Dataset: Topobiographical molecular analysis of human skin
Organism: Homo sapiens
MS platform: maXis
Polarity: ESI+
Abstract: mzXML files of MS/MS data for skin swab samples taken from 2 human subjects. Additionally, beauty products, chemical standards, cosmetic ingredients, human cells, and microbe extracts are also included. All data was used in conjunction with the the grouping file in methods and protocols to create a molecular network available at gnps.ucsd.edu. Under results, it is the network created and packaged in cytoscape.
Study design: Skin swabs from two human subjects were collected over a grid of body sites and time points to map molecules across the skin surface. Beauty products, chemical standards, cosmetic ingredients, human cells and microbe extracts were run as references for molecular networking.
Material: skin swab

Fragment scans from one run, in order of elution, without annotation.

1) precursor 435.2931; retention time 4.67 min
<peaks>
107.089=39
117.938=36
121.040=100
137.092=41
139.050=54
140.051=44
169.102=39
174.097=41
227.127=42
246.142=42
279.225=59
284.032=46
319.150=37
328.151=46
332.088=39
334.276=51
370.263=53
420.206=39
</peaks>

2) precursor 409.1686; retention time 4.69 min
<peaks>
133.070=80
148.017=88
227.123=80
300.116=92
303.196=88
326.062=80
333.169=76
344.159=80
364.190=76
407.255=100
</peaks>

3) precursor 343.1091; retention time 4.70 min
<peaks>
105.074=25
106.040=25
153.017=26
155.105=24
163.074=100
175.085=23
181.019=24
183.098=26
211.085=23
240.088=27
240.235=80
241.237=27
269.092=29
271.086=23
276.087=29
285.073=27
311.094=31
313.077=30
</peaks>

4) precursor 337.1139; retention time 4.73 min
<peaks>
129.064=53
129.100=58
131.084=55
165.077=50
192.188=55
200.076=61
229.111=53
258.092=50
303.161=95
335.208=100
</peaks>

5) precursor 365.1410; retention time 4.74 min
<peaks>
147.082=4
157.099=4
175.077=5
201.129=5
231.140=4
243.096=4
285.052=4
290.214=4
301.138=4
307.180=5
342.833=5
347.196=12
363.223=7
365.137=100
</peaks>

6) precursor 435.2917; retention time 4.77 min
<peaks>
101.055=13
121.040=23
139.049=14
143.086=13
210.074=14
229.138=13
267.029=14
278.136=16
325.036=15
330.067=13
343.077=15
411.183=14
415.252=27
418.123=17
432.137=16
433.150=100
433.262=36
433.690=13
</peaks>

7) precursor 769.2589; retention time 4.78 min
<peaks>
193.104=6
335.219=24
336.224=6
337.104=100
337.235=9
338.108=28
338.234=7
340.103=6
354.115=6
425.085=13
426.094=9
455.132=53
456.131=27
457.134=9
523.886=6
641.972=6
664.907=6
750.388=6
</peaks>

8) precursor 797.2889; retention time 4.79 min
<peaks>
180.105=6
204.106=6
207.111=6
235.105=6
236.118=6
365.135=100
366.137=42
367.206=9
368.142=6
425.083=9
426.093=7
440.113=7
446.200=6
455.131=39
508.027=6
588.098=6
702.236=6
711.433=6
</peaks>

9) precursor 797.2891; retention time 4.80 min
<peaks>
107.048=7
148.123=7
165.083=7
291.204=7
307.201=7
361.191=7
362.200=7
365.135=100
366.140=38
367.123=7
403.107=7
425.084=26
426.083=9
433.148=10
454.759=9
455.130=67
456.128=22
669.210=7
</peaks>

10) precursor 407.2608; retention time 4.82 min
<peaks>
101.062=19
109.060=24
121.040=100
122.038=18
129.978=25
171.137=19
193.981=18
199.025=21
209.107=19
230.099=19
250.172=19
337.929=21
350.160=20
357.231=20
389.242=95
389.304=26
390.245=57
391.248=25
</peaks>

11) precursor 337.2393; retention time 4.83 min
<peaks>
151.107=26
156.089=24
158.093=24
239.946=25
248.095=30
276.193=24
319.191=26
330.669=30
335.215=36
337.236=100
</peaks>

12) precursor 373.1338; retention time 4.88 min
<peaks>
118.050=78
130.023=63
133.063=54
135.048=66
137.023=59
181.014=51
183.029=100
211.067=54
223.045=61
268.072=63
269.216=56
281.065=51
285.035=95
286.036=54
287.083=54
296.071=85
325.062=80
343.080=71
</peaks>

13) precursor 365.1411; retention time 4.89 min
<peaks>
105.031=51
159.129=62
243.097=100
289.077=51
306.170=62
347.268=57
349.179=59
363.217=73
</peaks>

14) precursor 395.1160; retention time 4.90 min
<peaks>
91.053=30
109.069=22
117.069=21
133.097=20
141.963=21
167.140=20
177.098=21
178.012=28
311.196=22
341.240=22
345.256=21
350.227=21
361.187=21
365.067=40
376.201=22
380.085=100
381.082=33
393.154=21
</peaks>

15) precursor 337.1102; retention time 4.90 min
<peaks>
133.968=8
247.103=6
282.159=9
298.060=6
299.944=7
301.209=6
308.017=6
314.375=8
320.101=8
321.664=8
335.066=6
335.129=9
335.186=6
335.219=9
337.107=100
</peaks>

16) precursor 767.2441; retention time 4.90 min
<peaks>
365.062=22
395.110=100
396.114=22
397.115=4
</peaks>

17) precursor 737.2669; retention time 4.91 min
<peaks>
256.157=7
336.064=7
363.219=9
364.691=7
365.063=28
365.134=100
366.071=30
366.135=19
395.108=68
396.118=21
450.943=11
464.233=7
471.099=7
489.327=8
561.027=8
637.155=8
639.667=7
721.672=8
</peaks>

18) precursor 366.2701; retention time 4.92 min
<peaks>
99.080=26
145.102=23
147.118=24
163.025=36
168.805=28
171.083=22
212.133=30
243.098=21
292.195=24
308.215=28
318.129=22
348.254=100
350.256=22
357.028=22
366.266=28
</peaks>

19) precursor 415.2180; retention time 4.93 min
<peaks>
105.068=12
107.087=10
119.086=100
120.089=13
133.064=6
135.080=20
136.076=6
147.128=7
149.030=6
174.933=6
205.070=6
210.960=10
342.211=7
351.118=6
369.125=21
383.235=6
387.146=10
415.217=7
</peaks>

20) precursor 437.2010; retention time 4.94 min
<peaks>
108.085=54
139.987=57
164.034=54
217.102=57
243.166=60
251.126=60
257.151=57
280.941=54
295.163=57
322.071=54
381.192=54
394.160=54
395.113=86
396.172=60
401.277=54
402.138=66
422.340=54
435.255=100
</peaks>

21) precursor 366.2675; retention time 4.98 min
<peaks>
189.160=20
205.126=16
215.004=19
224.124=19
229.089=23
243.097=15
290.238=22
322.050=17
333.052=19
347.180=17
348.254=100
349.259=30
351.102=17
364.326=21
366.265=40
</peaks>

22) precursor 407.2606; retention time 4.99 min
<peaks>
93.044=34
107.089=48
107.961=28
110.987=27
117.085=41
121.041=51
122.043=24
129.932=27
157.123=51
193.123=31
211.026=25
213.110=29
277.142=27
349.230=29
369.178=28
389.243=100
390.167=25
390.243=27
</peaks>

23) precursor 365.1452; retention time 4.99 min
<peaks>
110.975=36
115.056=36
139.050=35
145.100=30
165.088=36
179.178=33
194.119=32
204.029=30
210.111=33
215.141=30
229.192=38
248.919=32
255.200=33
301.184=32
331.280=35
347.349=35
348.253=100
349.259=78
</peaks>

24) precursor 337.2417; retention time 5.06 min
<peaks>
109.102=21
125.072=17
203.107=21
210.896=17
219.134=22
239.983=16
275.117=17
304.230=11
315.087=20
335.218=56
337.239=100
</peaks>

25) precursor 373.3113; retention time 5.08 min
<peaks>
254.249=100
255.251=20
256.249=5
</peaks>

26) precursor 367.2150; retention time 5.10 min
<peaks>
133.102=5
182.126=4
195.099=4
261.017=5
264.093=5
309.131=4
335.219=5
344.071=4
365.059=6
365.137=100
</peaks>

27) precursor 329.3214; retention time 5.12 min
<peaks>
107.084=6
149.059=9
268.264=100
269.265=22
</peaks>

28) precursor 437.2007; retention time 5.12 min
<peaks>
88.002=8
121.041=18
143.083=7
153.019=8
179.064=7
181.121=6
201.168=6
225.164=6
236.133=8
318.989=7
359.172=7
405.258=6
417.267=21
418.285=8
421.339=6
422.667=7
435.201=6
435.284=100
</peaks>

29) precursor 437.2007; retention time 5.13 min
<peaks>
91.057=16
107.084=14
109.071=15
119.086=16
121.040=30
139.059=16
169.014=15
245.238=16
297.151=17
300.112=30
368.158=14
383.174=15
391.115=17
395.100=22
406.194=15
419.269=16
434.251=15
435.284=100
</peaks>

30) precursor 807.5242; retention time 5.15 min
<peaks>
107.087=4
224.130=4
268.262=5
290.244=12
291.251=4
335.302=18
391.195=4
393.309=100
394.311=36
395.246=4
395.313=5
396.338=4
415.206=5
437.190=19
438.181=6
438.207=8
</peaks>

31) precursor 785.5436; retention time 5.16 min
<peaks>
268.264=100
269.267=17
371.328=89
372.331=21
</peaks>

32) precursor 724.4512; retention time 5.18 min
<peaks>
289.185=5
303.125=6
407.177=5
437.194=100
438.194=36
439.195=17
492.252=4
663.252=5
</peaks>

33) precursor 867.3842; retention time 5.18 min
<peaks>
113.060=6
115.056=10
189.094=7
205.098=5
240.229=9
247.147=7
259.061=7
275.179=6
287.160=7
310.152=6
438.194=10
453.168=100
454.170=23
455.167=17
456.176=8
456.283=6
553.344=6
663.129=7
</peaks>

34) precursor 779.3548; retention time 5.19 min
<peaks>
171.109=9
207.048=6
227.063=8
237.112=7
245.048=6
245.148=8
256.071=7
303.115=7
344.063=6
365.133=16
383.206=8
391.260=7
437.196=100
438.195=39
439.194=8
449.273=10
465.300=12
658.800=7
</peaks>

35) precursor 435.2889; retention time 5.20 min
<peaks>
103.059=9
107.088=10
119.084=38
120.091=6
121.040=11
129.052=9
133.070=7
135.081=18
147.070=6
177.124=8
203.110=7
415.208=10
416.221=12
417.219=12
417.275=19
418.276=9
433.199=10
435.284=100
</peaks>

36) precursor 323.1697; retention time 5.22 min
<peaks>
105.071=25
107.051=26
133.062=42
143.064=16
147.073=16
151.076=44
161.059=20
174.073=21
176.084=32
177.085=21
185.093=29
186.098=17
265.250=18
269.114=20
285.276=30
295.168=21
321.111=100
321.207=24
</peaks>

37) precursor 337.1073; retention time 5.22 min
<peaks>
209.167=9
219.102=11
222.117=7
255.083=7
274.952=10
317.223=7
321.206=6
323.164=10
335.188=8
335.219=46
337.105=100
</peaks>

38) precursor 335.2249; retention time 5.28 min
<peaks>
106.035=43
150.063=40
163.078=45
164.154=43
199.037=45
203.107=100
212.073=52
216.052=60
234.030=52
236.109=55
241.087=52
255.258=60
283.165=57
284.163=60
293.025=50
295.054=60
313.054=50
333.202=71
</peaks>

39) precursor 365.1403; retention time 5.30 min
<peaks>
105.033=6
151.151=6
160.988=6
187.141=6
211.095=7
219.122=6
238.099=7
243.097=9
293.223=5
348.235=5
349.245=5
363.217=18
365.137=100
</peaks>

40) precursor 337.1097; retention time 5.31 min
<peaks>
165.098=17
191.073=17
199.887=22
211.104=19
225.120=17
230.102=24
319.248=19
335.221=100
335.268=14
</peaks>

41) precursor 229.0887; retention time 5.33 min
<peaks>
105.034=24
121.058=6
143.105=7
145.930=12
149.059=5
149.093=6
151.039=62
151.117=7
163.939=13
186.865=6
187.926=6
194.125=6
205.067=6
205.158=6
214.055=6
215.024=6
229.087=100
</peaks>

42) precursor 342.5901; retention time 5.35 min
<peaks>
105.033=85
106.039=18
149.061=100
150.063=22
150.985=8
163.075=38
164.079=10
212.986=16
220.988=12
239.001=16
265.013=15
267.019=19
283.026=19
285.031=8
287.023=11
335.033=10
340.112=24
341.087=9
</peaks>

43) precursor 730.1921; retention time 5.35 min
<peaks>
105.033=22
135.079=9
149.060=20
160.992=19
179.001=8
197.010=19
215.022=19
256.037=10
267.068=7
337.112=12
345.071=8
416.066=67
417.064=26
418.070=11
434.074=100
435.077=38
436.072=7
730.183=12
</peaks>

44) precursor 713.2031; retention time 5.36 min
<peaks>
105.032=10
149.058=23
160.989=7
177.095=7
179.004=10
197.011=7
215.021=11
267.052=11
285.064=13
334.124=8
371.076=7
399.073=100
399.128=7
400.079=37
417.083=34
418.081=12
556.623=6
711.277=8
</peaks>

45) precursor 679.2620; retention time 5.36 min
<peaks>
133.102=12
139.050=10
189.171=9
239.004=9
303.182=12
315.154=9
315.236=10
337.105=100
363.173=15
365.137=73
366.139=19
372.170=9
373.149=9
430.254=9
512.711=13
628.029=12
671.969=11
677.411=9
</peaks>

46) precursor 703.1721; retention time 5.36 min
<peaks>
105.038=22
119.083=11
143.055=11
149.062=15
160.992=22
179.005=19
195.024=11
195.054=11
197.015=14
215.019=16
267.054=24
389.049=22
390.045=19
391.046=15
393.057=11
407.055=100
408.060=25
409.052=31
</peaks>

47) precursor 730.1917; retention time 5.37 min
<peaks>
101.949=9
105.034=11
149.059=52
160.989=21
197.012=13
215.023=17
238.031=13
258.815=9
266.061=10
327.057=9
414.162=14
416.067=75
417.067=20
434.078=100
435.080=14
436.077=12
502.008=9
577.320=10
</peaks>

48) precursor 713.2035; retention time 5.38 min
<peaks>
105.033=20
123.117=9
149.060=9
161.127=10
164.980=9
179.001=10
227.123=8
252.148=9
296.243=10
337.112=13
338.102=8
399.074=100
400.075=35
415.106=9
417.084=28
418.092=21
455.243=8
711.308=13
</peaks>

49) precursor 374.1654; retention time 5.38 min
<peaks>
105.033=27
149.060=100
150.062=27
268.268=5
315.127=5
316.133=5
353.120=5
356.226=5
357.092=6
359.138=5
</peaks>

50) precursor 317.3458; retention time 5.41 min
<peaks>
105.034=27
106.037=8
149.060=100
150.063=24
152.074=5
240.240=5
297.106=5
315.153=5
</peaks>

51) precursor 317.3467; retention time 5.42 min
<peaks>
97.100=4
105.034=37
125.135=5
149.060=100
150.064=24
167.143=5
174.121=5
175.147=5
199.171=5
225.182=5
235.077=5
245.224=8
253.254=9
281.246=5
299.304=5
300.274=5
315.070=5
315.191=5
</peaks>

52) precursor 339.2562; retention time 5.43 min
<peaks>
337.105=100
</peaks>

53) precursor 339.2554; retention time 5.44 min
<peaks>
265.130=6
337.104=100
337.227=4
339.251=22
</peaks>

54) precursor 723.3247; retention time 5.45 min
<peaks>
119.085=6
163.083=5
172.130=5
213.114=5
251.114=6
253.140=5
333.209=7
337.105=100
338.107=39
339.103=7
395.203=6
405.225=8
407.189=6
409.200=17
460.002=6
465.086=6
645.302=11
721.427=6
</peaks>

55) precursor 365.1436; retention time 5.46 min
<peaks>
115.075=50
161.091=95
236.094=61
241.201=50
243.101=61
248.098=61
259.157=61
265.154=63
265.216=53
303.186=50
305.118=58
312.847=50
323.161=79
328.263=58
329.214=66
331.893=55
341.126=100
346.246=50
</peaks>

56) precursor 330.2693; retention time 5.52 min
<peaks>
105.033=14
113.093=10
125.095=6
149.060=100
150.063=22
163.109=6
165.126=12
167.104=6
175.150=6
185.115=9
193.123=8
207.139=6
223.004=6
268.265=12
279.237=6
295.231=11
297.230=6
311.238=6
</peaks>

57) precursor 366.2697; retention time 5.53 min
<peaks>
113.077=42
165.093=33
194.095=42
231.137=44
249.148=44
264.142=44
303.230=44
305.105=42
311.126=44
323.116=47
333.713=44
341.128=91
348.252=100
349.256=44
</peaks>

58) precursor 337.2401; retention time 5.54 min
<peaks>
151.075=34
195.100=69
203.147=31
273.171=30
286.218=33
304.183=28
311.912=30
318.272=34
335.218=100
</peaks>

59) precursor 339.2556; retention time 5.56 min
<peaks>
93.069=8
97.064=7
105.032=6
107.084=5
141.982=6
189.163=6
199.115=6
204.837=6
212.087=6
268.219=6
299.165=9
319.223=6
323.114=6
324.248=6
337.041=6
337.105=100
337.241=10
337.278=6
</peaks>

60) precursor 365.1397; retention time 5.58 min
<peaks>
93.069=7
152.101=6
199.169=14
200.170=6
226.054=8
244.112=7
261.223=6
347.213=6
363.156=20
365.136=100
</peaks>

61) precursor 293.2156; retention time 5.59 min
<peaks>
107.087=38
108.060=36
121.065=40
127.111=53
150.138=44
151.113=100
155.114=45
191.137=42
210.135=36
233.155=42
246.132=40
253.216=38
255.207=38
275.197=67
277.216=84
291.119=38
291.194=91
291.272=38
</peaks>

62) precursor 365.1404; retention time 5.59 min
<peaks>
206.019=4
209.116=4
243.091=7
341.130=6
363.156=100
</peaks>

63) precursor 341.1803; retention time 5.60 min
<peaks>
105.034=10
105.070=12
117.070=12
128.061=8
133.065=17
135.082=13
145.067=7
146.067=7
161.095=11
163.076=30
173.095=18
181.066=10
191.107=100
192.110=14
216.043=8
325.142=21
326.141=8
339.104=9
</peaks>

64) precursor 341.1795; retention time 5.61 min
<peaks>
105.032=10
105.070=11
107.051=10
117.072=9
133.065=33
135.080=9
145.065=12
161.101=11
163.075=43
173.097=19
174.097=8
191.107=100
192.108=17
219.023=7
325.143=22
326.146=9
339.110=8
341.180=7
</peaks>

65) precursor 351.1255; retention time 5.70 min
<peaks>
115.056=93
115.114=85
125.090=74
139.149=74
147.082=100
165.131=82
165.164=70
173.146=70
193.190=82
200.171=82
215.010=78
291.190=70
319.180=74
327.118=70
328.180=78
330.221=78
333.161=100
335.284=74
</peaks>

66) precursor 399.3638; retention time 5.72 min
<peaks>
191.105=4
296.294=100
297.299=23
353.163=4
399.358=10
</peaks>

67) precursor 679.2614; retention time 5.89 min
<peaks>
116.105=7
227.199=8
228.203=6
246.023=7
249.151=6
335.184=10
337.105=100
338.110=18
339.107=15
340.715=5
341.245=6
365.135=98
366.141=15
367.145=9
371.135=6
382.197=6
529.736=7
677.328=13
</peaks>

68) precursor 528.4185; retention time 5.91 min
<peaks>
117.091=13
141.159=9
177.113=17
186.194=9
194.125=8
213.151=8
229.217=16
230.228=12
273.242=11
279.238=8
309.191=8
353.226=8
358.223=9
371.225=24
511.382=100
512.387=37
513.393=10
514.396=8
</peaks>

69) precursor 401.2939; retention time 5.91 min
<peaks>
136.922=6
147.118=8
163.075=17
215.991=6
283.265=6
291.173=6
298.293=6
303.189=6
319.120=5
337.136=5
355.148=8
378.154=6
401.288=100
</peaks>

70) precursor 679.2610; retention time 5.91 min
<peaks>
154.931=8
177.121=7
206.113=7
217.123=8
221.134=7
243.159=8
253.105=8
287.194=7
293.202=8
312.133=7
319.120=7
337.106=100
338.107=18
365.135=77
366.136=12
367.151=7
452.274=8
592.300=9
</peaks>

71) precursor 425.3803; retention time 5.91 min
<peaks>
95.082=11
121.107=7
127.957=8
133.082=6
160.136=6
177.108=6
213.215=6
265.258=7
273.244=6
279.211=6
322.309=100
323.315=15
324.318=11
335.299=6
346.183=6
363.196=6
417.126=6
423.340=14
</peaks>

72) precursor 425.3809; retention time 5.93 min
<peaks>
99.055=20
131.111=13
133.086=7
134.927=7
138.095=9
139.113=8
160.132=5
177.112=7
182.115=14
183.173=7
196.086=8
227.198=6
320.165=12
322.312=100
323.316=19
369.112=7
385.169=9
423.334=7
</peaks>

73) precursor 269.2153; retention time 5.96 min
<peaks>
95.087=13
97.064=9
107.090=21
109.104=16
113.097=15
117.071=9
121.104=22
123.116=18
133.105=10
135.116=34
150.136=10
155.140=18
205.195=100
215.179=29
225.164=14
233.191=10
253.212=14
267.155=11
</peaks>

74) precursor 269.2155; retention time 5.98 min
<peaks>
107.087=14
109.102=17
111.084=7
121.100=72
123.115=9
133.099=17
135.117=38
137.130=9
149.130=10
173.133=9
205.195=100
206.199=33
215.180=47
216.183=8
233.188=19
234.191=10
253.212=9
267.152=10
</peaks>
